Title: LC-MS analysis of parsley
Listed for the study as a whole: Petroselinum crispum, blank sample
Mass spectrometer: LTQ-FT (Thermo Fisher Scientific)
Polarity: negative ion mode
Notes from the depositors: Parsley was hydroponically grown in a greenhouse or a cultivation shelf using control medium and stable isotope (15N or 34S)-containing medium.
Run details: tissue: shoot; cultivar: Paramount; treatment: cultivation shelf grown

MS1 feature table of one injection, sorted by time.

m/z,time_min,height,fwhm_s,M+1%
426.945,11.12,3.4e4,9,-
686.738,11.12,3.4e4,10,-
333.059,11.12,3.3e4,13,-
1022.584,11.12,3.2e4,8,-
550.765,11.16,1.1e5,11,-
718.686,11.16,1.1e5,11,-
802.647,11.16,1.0e5,11,14
968.572,11.16,9.1e4,9,-
970.571,11.16,7.3e4,9,-
1052.535,11.16,7.3e4,8,-
684.740,11.16,6.2e4,14,-
700.714,11.16,6.0e4,11,-
1054.533,11.16,5.9e4,11,-
616.754,11.16,5.5e4,11,-
382.842,11.16,5.5e4,14,-
868.638,11.16,5.3e4,11,-
594.867,11.16,5.2e4,9,-
784.675,11.16,5.2e4,11,-
532.792,11.16,5.1e4,11,-
614.172,11.16,4.9e4,24,-
510.906,11.16,4.8e4,9,-
603.003,11.16,4.7e4,7,-
600.780,11.16,4.6e4,11,-
516.818,11.16,4.4e4,11,-
884.707,11.16,4.4e4,8,-
952.599,11.16,4.2e4,9,-
888.607,11.16,4.1e4,8,-
936.625,11.16,4.0e4,9,-
768.702,11.16,4.0e4,11,-
870.635,11.16,3.8e4,9,-
968.669,11.16,3.6e4,8,-
786.673,11.16,3.4e4,8,-
298.880,11.16,3.3e4,11,-
800.746,11.16,3.2e4,9,-
954.597,11.16,3.2e4,8,-
678.829,11.16,3.0e4,8,-
552.755,11.16,3.0e4,18,-
602.778,11.16,2.9e4,12,-
938.623,11.16,2.7e4,11,-
448.831,11.16,2.7e4,11,-
770.699,11.16,2.6e4,10,-
762.789,11.16,2.6e4,8,-
259.023,11.16,2.5e4,12,-
364.869,11.16,2.4e4,14,-
584.943,11.16,2.1e4,10,-
466.803,11.19,7.4e4,10,-
702.712,11.19,3.2e4,9,-
1036.561,11.19,3.1e4,8,-
675.707,11.19,2.7e4,8,-
636.724,11.19,2.6e4,10,-
858.627,11.22,3.4e4,29,-
684.698,11.24,1.2e5,16,-
892.574,11.24,6.5e4,16,-
974.539,11.24,6.4e4,16,-
958.562,11.24,3.1e4,16,-
640.691,11.24,2.5e4,10,-
942.590,11.24,2.4e4,14,-
1180.416,11.24,2.3e4,15,-
1042.522,11.24,2.2e4,16,-
620.719,11.28,6.8e4,9,-
1124.128,11.28,6.1e4,62,-
942.549,11.28,5.8e4,10,-
563.839,11.28,5.8e4,62,-
602.736,11.28,5.6e4,16,-
1125.888,11.28,5.5e4,44,-
1026.510,11.28,4.2e4,10,-
944.546,11.28,4.0e4,10,-
874.602,11.28,3.4e4,16,-
610.570,11.28,3.3e4,48,-
561.637,11.28,2.6e4,52,-
826.640,11.28,2.6e4,9,-
394.859,11.28,2.4e4,11,-
670.715,11.28,2.3e4,33,-
432.815,11.32,1.1e5,13,-
484.786,11.32,1.0e5,10,-
736.669,11.32,9.4e4,9,-
348.854,11.32,8.4e4,14,-
858.588,11.32,7.7e4,13,-
704.679,11.32,7.2e4,9,-
400.825,11.32,6.8e4,10,-
774.626,11.32,6.2e4,10,-
860.585,11.32,5.8e4,13,-
690.932,11.32,5.5e4,52,-
820.632,11.32,5.1e4,12,-
788.642,11.32,4.9e4,9,-
706.678,11.32,4.7e4,10,-
654.706,11.32,4.4e4,10,-
966.133,11.32,4.2e4,38,-
738.667,11.32,4.1e4,9,-
517.347,11.32,4.0e4,44,38
615.798,11.32,3.8e4,60,-
310.898,11.32,3.8e4,10,-
826.597,11.32,3.7e4,12,-
570.746,11.32,3.7e4,8,-
622.717,11.32,3.5e4,9,-
434.813,11.32,3.5e4,10,-
776.624,11.32,3.3e4,10,-
926.574,11.32,3.1e4,9,-
345.464,11.32,3.0e4,35,-
450.508,11.32,3.0e4,56,-
